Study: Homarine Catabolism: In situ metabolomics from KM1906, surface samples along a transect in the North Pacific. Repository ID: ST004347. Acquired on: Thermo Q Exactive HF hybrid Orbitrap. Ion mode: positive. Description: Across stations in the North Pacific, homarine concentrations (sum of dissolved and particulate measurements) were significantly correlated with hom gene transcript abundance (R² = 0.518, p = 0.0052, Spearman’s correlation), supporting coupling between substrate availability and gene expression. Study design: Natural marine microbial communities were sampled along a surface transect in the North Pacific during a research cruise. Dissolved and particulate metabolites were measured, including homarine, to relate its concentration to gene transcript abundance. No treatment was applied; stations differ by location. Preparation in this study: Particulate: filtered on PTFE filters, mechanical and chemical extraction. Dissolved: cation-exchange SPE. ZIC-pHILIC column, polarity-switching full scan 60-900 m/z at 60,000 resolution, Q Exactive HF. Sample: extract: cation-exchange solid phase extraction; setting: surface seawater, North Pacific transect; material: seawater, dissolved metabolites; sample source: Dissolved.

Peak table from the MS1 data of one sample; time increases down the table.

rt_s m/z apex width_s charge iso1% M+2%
510 176.039 1.8e4 20 - - -
511 199.018 3.0e4 18 - - -
511 205.061 2.3e4 25 - - -
511 331.083 2.2e4 17 - - -
511 109.082 2.1e4 17 - - -
511 225.087 2.0e4 17 - - -
512 146.118 4.6e4 19 - - -
512 154.061 1.9e4 15 - - -
512 68.050 1.8e4 26 - - -
513 142.041 2.9e4 7 - - -
513 182.048 1.9e4 65 - - -
513 137.082 1.9e4 16 - - -
513 179.064 1.7e4 30 - - -
513 129.102 1.7e4 28 - - -
514 123.085 8.6e4 20 - - -
514 167.045 7.2e4 20 - - -
514 167.054 3.2e4 20 - - -
514 157.097 2.5e4 38 - - -
514 166.975 2.0e4 6 - - -
514 213.094 1.9e4 13 - - -
514 136.062 1.8e4 10 - - -
514 154.086 1.8e4 20 - - -
514 189.074 1.7e4 11 - - -
515 111.069 3.2e4 18 - - -
515 141.031 2.1e4 20 - - -
515 130.050 1.9e4 12 - - -
515 128.107 1.8e4 34 - - -
515 217.118 2.3e4 31 - - -
515 168.158 2.3e4 53 - - -
515 164.092 2.1e4 34 - - -
515 266.181 2.0e4 11 - - -
516 136.039 8.0e4 22 - - -
516 186.072 3.2e4 18 - - -
516 181.061 2.9e4 39 - - -
516 184.072 2.5e4 22 - - -
516 122.031 2.5e4 19 - - -
516 147.052 2.4e4 19 - - -
516 230.085 2.1e4 97 - - -
516 144.048 1.8e4 18 - - -
516 174.055 1.7e4 6 - - -
517 157.074 3.1e4 20 - - -
518 165.058 1.2e5 18 - - -
518 108.045 5.9e4 21 - - -
518 292.061 3.5e4 23 - - -
518 130.123 1.9e4 7 - - -
518 171.077 1.8e4 6 - - -
518 125.082 1.7e4 7 - - -
519 180.102 5.7e4 19 - - -
519 142.041 3.0e4 6 - - -
519 177.066 2.3e4 9 - - -
519 395.920 1.7e4 18 - - -
519 170.154 1.7e4 21 - - -
520 141.038 1.2e5 21 - - -
520 188.071 5.5e4 22 - - -
520 127.140 5.2e4 18 - - -
520 134.071 5.1e4 20 - - -
520 140.047 2.2e4 19 - - -
520 142.080 2.0e4 27 - - -
521 143.045 2.3e4 25 - - -
521 98.061 1.7e4 15 - - -
521 128.071 1.6e4 17 - - -
522 125.130 8.6e4 21 - - -
522 140.082 1.7e4 13 - - -
523 166.086 3.6e4 28 - - -
523 129.066 2.5e4 22 - - -
524 230.048 1.2e5 20 1 18 -
524 169.061 2.8e4 21 - - -
524 142.041 2.6e4 12 - - -
524 167.107 2.1e4 42 - - -
525 79.125 2.8e4 22 - - -
525 174.113 1.8e4 22 - - -
526 120.066 3.5e4 19 - - -
527 179.045 4.6e4 24 - - -
527 115.051 3.2e4 26 - - -
527 196.081 1.8e4 9 - - -
527 445.165 1.8e4 50 - - -
527 144.102 1.7e4 17 - - -
528 170.101 5.5e4 18 - - -
528 316.189 3.1e4 48 - - -
528 166.975 1.9e4 27 - - -
528 73.066 1.7e4 13 - - -
528 130.086 5.0e4 52 - - -
528 295.071 2.1e4 40 - - -
528 141.051 1.9e4 57 - - -
529 195.088 3.1e4 129 - - -
529 338.870 2.5e4 34 - - -
529 129.077 2.2e4 85 - - -
529 157.170 1.8e4 21 - - -
530 430.025 1.9e4 20 - - -
531 200.071 1.1e5 18 1 19 -
531 224.128 7.9e4 18 - - -
531 120.056 5.5e4 15 - - -
531 229.082 2.9e4 20 - - -
531 231.040 2.6e4 23 - - -
531 125.082 2.3e4 10 - - -
531 89.060 1.8e4 8 - - -
531 136.076 1.8e4 8 - - -
531 145.170 1.7e4 12 - - -
532 180.984 9.6e4 14 - - -
532 85.051 4.9e4 10 - - -
532 96.056 4.8e4 17 - - -
532 69.045 3.5e4 19 - - -
532 84.056 3.1e4 24 - - -
532 113.046 2.1e4 14 - - -
532 73.040 2.1e4 21 - - -
532 251.223 2.1e4 86 - - -
532 487.146 2.0e4 10 - - -
532 144.081 2.0e4 21 - - -
532 113.060 1.8e4 14 - - -
532 212.165 1.8e4 10 - - -
532 120.081 1.7e4 9 - - -
532 244.264 1.7e4 14 - - -
533 402.885 2.1e4 50 - - -
533 133.061 1.9e4 5 - - -
533 106.075 1.7e4 118 - - -
534 87.092 1.4e5 12 - - -
534 144.928 4.7e4 43 - - -
534 84.081 2.0e4 31 - - -
534 101.060 1.8e4 28 - - -
535 122.108 1.1e5 4 - - -
535 78.956 2.2e4 41 - - -
535 70.041 1.8e4 17 - - -
535 122.072 1.7e4 21 - - -
536 194.103 2.8e4 26 - - -
536 384.359 2.2e4 65 - - -
536 161.983 2.2e4 17 - - -
536 97.051 1.9e4 13 - - -
536 126.066 1.9e4 30 - - -
536 155.118 1.7e4 37 - - -
537 117.103 2.2e4 41 - - -
537 369.135 1.9e4 25 - - -
537 122.060 1.9e4 10 - - -
537 280.900 1.9e4 23 - - -
537 202.922 1.8e4 27 - - -
538 178.108 5.5e4 24 - - -
538 213.060 2.6e4 24 - - -
538 108.081 2.4e4 139 - - -
538 395.053 2.4e4 18 - - -
538 314.147 2.3e4 123 - - -
538 205.947 2.2e4 13 - - -
538 227.275 2.1e4 62 - - -
538 288.290 2.1e4 45 - - -
538 275.928 2.1e4 17 - - -
538 96.958 2.0e4 27 - - -
539 161.092 5.2e4 18 - - -
539 118.050 4.3e4 13 - - -
539 416.848 2.2e4 25 - - -
539 98.061 1.8e4 19 - - -
540 183.965 1.3e5 19 - - -
540 218.937 8.2e4 40 - - -
540 100.040 7.1e4 18 - - -
540 255.021 2.9e4 15 - - -
541 279.903 2.9e4 19 - - -
541 188.027 2.6e4 36 - - -
541 107.086 2.0e4 18 - - -
541 235.042 1.9e4 12 - - -
541 99.092 1.8e4 6 - - -
541 475.894 1.7e4 16 - - -
542 268.061 7.0e4 22 - - -
542 300.885 4.9e4 26 - - -
542 147.081 1.8e4 54 - - -
542 283.072 1.7e4 17 - - -
543 195.000 6.0e4 16 - - -
543 137.984 3.4e4 30 - - -
543 228.160 3.0e4 17 - - -
543 216.951 1.9e4 8 - - -
543 128.107 1.8e4 57 - - -
544 135.017 4.5e4 15 - - -
544 168.946 4.0e4 36 - - -
544 240.919 3.1e4 25 - - -
544 378.863 2.7e4 37 - - -
544 162.929 2.3e4 22 - - -
544 142.080 2.0e4 17 - - -
544 114.067 1.6e4 18 - - -
544 168.066 6.8e4 25 - - -
544 356.881 6.5e4 37 - - -
544 234.918 3.8e4 29 - - -
544 198.185 2.6e4 161 - - -
544 310.071 2.0e4 23 - - -
544 269.064 2.0e4 8 - - -
544 68.050 1.8e4 35 - - -
544 343.154 1.8e4 21 - - -
544 128.144 1.7e4 7 - - -
544 332.186 1.7e4 20 - - -
545 278.903 1.2e5 43 - - -
545 75.097 2.0e4 18 - - -
545 680.481 1.9e4 36 - - -
545 144.102 1.8e4 6 - - -
545 243.134 1.6e4 16 - - -
546 114.038 3.7e4 17 - - -
546 234.186 3.4e4 145 - - -
546 357.099 2.0e4 34 - - -
546 140.082 2.0e4 35 - - -
546 304.248 1.7e4 12 - - -
547 167.079 3.2e4 15 - - -
547 112.087 2.8e4 61 - - -
547 224.992 1.8e4 13 - - -
548 202.022 2.0e4 13 - - -
549 218.045 5.1e4 21 - - -
549 191.045 3.8e4 24 - - -
549 261.144 2.2e4 21 - - -
549 174.113 2.0e4 20 - - -
549 256.118 1.9e4 16 - - -
549 476.857 1.9e4 6 - - -
549 366.052 1.7e4 10 - - -
550 172.072 2.3e4 6 - - -
550 266.101 1.7e4 15 - - -
551 120.102 2.2e4 23 - - -
551 336.862 1.9e4 10 - - -
551 213.094 1.8e4 18 - - -
552 76.103 9.4e4 16 - - -
552 373.095 8.0e4 14 - - -
552 418.153 3.9e4 9 - - -
552 148.039 3.8e4 22 - - -
552 458.847 2.7e4 33 - - -
552 205.061 2.2e4 29 - - -
552 145.097 2.0e4 37 - - -
552 156.150 1.7e4 24 - - -
552 188.128 1.7e4 22 - - -
553 201.092 2.6e4 13 - - -
553 206.056 2.3e4 24 - - -
553 173.035 1.9e4 17 - - -
554 172.039 4.7e4 18 - - -
554 120.096 3.3e4 21 - - -
554 124.112 2.8e4 21 - - -
554 96.033 1.7e4 31 - - -
554 229.061 1.6e4 22 - - -
555 208.061 5.7e4 17 - - -
555 294.076 4.2e4 19 - - -
555 78.113 1.8e4 12 - - -
555 285.201 1.7e4 35 - - -
556 258.040 4.3e4 17 - - -
556 198.862 4.0e4 26 - - -
556 233.056 4.0e4 13 - - -
556 196.865 3.8e4 25 - - -
556 407.953 2.7e4 23 - - -
556 101.080 1.8e4 10 - - -
557 138.907 6.3e4 26 - - -
557 244.118 5.1e4 77 - - -
557 156.984 3.9e4 21 - - -
557 136.076 2.1e4 18 - - -
557 251.985 2.0e4 65 - - -
557 438.379 1.9e4 6 - - -
557 416.216 1.8e4 15 - - -
558 294.033 4.1e4 32 - - -
558 184.061 3.6e4 23 - - -
558 205.993 2.6e4 26 - - -
558 153.066 2.4e4 45 - - -
558 257.056 2.3e4 23 - - -
558 456.883 2.0e4 14 - - -
558 241.004 2.0e4 43 - - -
558 200.859 1.8e4 22 - - -
558 151.097 1.7e4 24 - - -
559 174.055 7.7e4 6 - - -
559 313.144 7.0e4 372 - - -
559 226.180 5.8e4 132 - - -
559 257.153 5.0e4 23 - - -
559 156.991 4.8e4 5 - - -
559 245.064 2.9e4 14 - - -
559 254.824 2.8e4 23 - - -
559 198.149 2.2e4 34 - - -
559 202.180 2.2e4 55 - - -
559 193.134 1.9e4 44 - - -
559 233.872 1.7e4 20 - - -
560 292.036 1.1e5 31 - - -
560 124.040 8.4e4 20 - - -
560 270.040 7.8e4 12 1 20 -
560 351.991 3.9e4 27 - - -
560 202.108 3.2e4 14 - - -
560 234.134 2.1e4 121 - - -
560 104.024 2.1e4 21 - - -
560 258.818 2.0e4 23 - - -
560 214.943 2.0e4 24 - - -
560 217.118 1.9e4 16 - - -
560 718.024 1.7e4 6 - - -
560 475.894 1.7e4 7 - - -
560 148.035 5.0e4 47 - - -
560 130.050 2.2e4 21 - - -
560 340.349 2.1e4 60 - - -
560 142.050 2.0e4 18 - - -
562 194.045 1.4e5 16 1 13 -
562 152.071 1.3e5 23 - - -
562 520.356 1.9e4 23 - - -
562 144.066 1.6e4 14 - - -
562 349.995 5.0e4 26 - - -
562 147.077 4.7e4 14 - - -
562 140.904 4.5e4 25 - - -
562 256.821 3.7e4 23 - - -
562 182.081 3.3e4 21 - - -
562 190.090 2.5e4 15 - - -
563 176.034 3.9e4 15 - - -
563 207.040 3.1e4 16 - - -
563 197.056 2.7e4 20 - - -
563 409.950 2.6e4 26 - - -
563 174.994 2.3e4 34 - - -
563 149.035 1.7e4 14 - - -
563 272.056 1.7e4 8 - - -
564 198.011 4.4e4 23 - - -
564 260.056 3.3e4 22 - - -
564 115.051 3.2e4 27 - - -
564 222.076 1.7e4 34 - - -
565 226.108 3.8e4 34 - - -
565 121.975 3.1e4 28 - - -
565 180.040 2.4e4 36 - - -
566 189.123 1.8e4 13 - - -
567 283.072 2.5e4 28 - - -
567 146.100 2.5e4 18 - - -
568 179.045 2.0e4 22 - - -
568 117.066 1.7e4 19 - - -
569 96.922 4.5e4 27 - - -
570 245.186 4.1e4 18 - - -
570 140.082 1.8e4 28 - - -
571 140.959 8.9e4 57 - - -
571 246.076 2.7e4 22 - - -
571 261.144 1.7e4 9 - - -
571 141.955 1.7e4 18 - - -
572 232.061 6.7e4 29 - - -
572 336.862 2.3e4 17 - - -
572 146.000 2.0e4 15 - - -
573 191.948 5.5e4 17 - - -
573 189.950 5.3e4 12 - - -
573 165.066 2.3e4 18 - - -
573 217.061 2.0e4 18 - - -
573 126.066 1.9e4 39 - - -
573 117.139 1.8e4 32 - - -
573 73.065 1.7e4 8 - - -
573 247.129 1.6e4 13 - - -
574 89.108 1.1e5 15 - - -
574 143.082 5.9e4 22 - - -
574 166.086 5.0e4 20 - - -
574 242.045 2.5e4 28 - - -
574 161.063 2.2e4 19 - - -
574 141.030 1.9e4 11 - - -
574 208.118 1.7e4 17 - - -
575 289.176 2.0e4 50 - - -
576 218.045 1.7e4 14 - - -
577 382.130 3.0e4 20 - - -
577 476.857 1.8e4 15 - - -
577 227.275 1.7e4 28 - - -
578 145.061 2.3e4 16 - - -
578 106.053 1.9e4 44 - - -
578 133.061 1.9e4 25 - - -
578 188.128 1.7e4 14 - - -
579 276.895 4.4e4 12 - - -
579 144.081 1.7e4 11 - - -
580 151.062 7.1e4 18 - - -
580 396.395 1.7e4 5 - - -
580 153.091 1.9e4 52 - - -
580 145.097 1.9e4 16 - - -
582 134.081 1.1e5 17 - - -
582 167.107 2.2e4 46 - - -
582 196.976 2.0e4 20 - - -
582 116.053 1.8e4 35 - - -
582 304.249 1.7e4 16 - - -
582 104.107 6.1e4 34 - - -
582 178.123 2.4e4 110 - - -
582 291.069 1.8e4 36 - - -
582 430.025 1.7e4 7 - - -
583 212.033 3.8e4 39 - - -
583 107.967 3.6e4 120 - - -
583 123.117 1.8e4 19 - - -
583 169.122 1.8e4 45 - - -
584 256.059 2.9e4 41 - - -
584 214.984 2.5e4 134 - - -
584 166.975 2.4e4 31 - - -
584 106.972 2.0e4 40 - - -
584 251.223 1.6e4 12 - - -
585 235.081 6.2e4 155 - - -
585 126.053 3.1e4 20 - - -
585 66.035 2.2e4 77 - - -
585 425.267 2.0e4 9 - - -
585 117.066 1.8e4 13 - - -
586 187.144 5.6e4 16 - - -
586 261.144 1.9e4 11 - - -
587 224.092 1.7e4 28 - - -
588 138.047 2.6e4 14 - - -
588 164.071 2.0e4 17 - - -
588 122.072 1.8e4 52 - - -
588 290.035 1.8e4 6 - - -
588 73.085 1.8e4 20 - - -
589 230.917 2.7e4 100 - - -
589 402.885 2.4e4 17 - - -
589 343.155 2.1e4 6 - - -
589 157.029 1.7e4 18 - - -
590 89.108 1.3e5 162 - - -
590 179.074 6.1e4 17 - - -
590 253.029 3.1e4 17 - - -
590 223.960 2.7e4 13 - - -
590 188.035 2.3e4 15 - - -
590 198.149 2.2e4 42 - - -
590 369.135 2.0e4 41 - - -
590 318.939 1.7e4 21 - - -
591 136.047 9.3e4 14 - - -
591 167.045 3.6e4 15 - - -
591 222.950 1.8e4 65 - - -
591 360.852 1.7e4 12 - - -
591 366.374 1.7e4 9 - - -
592 227.271 2.0e4 51 - - -
592 475.894 1.8e4 27 - - -
592 106.066 1.7e4 6 - - -
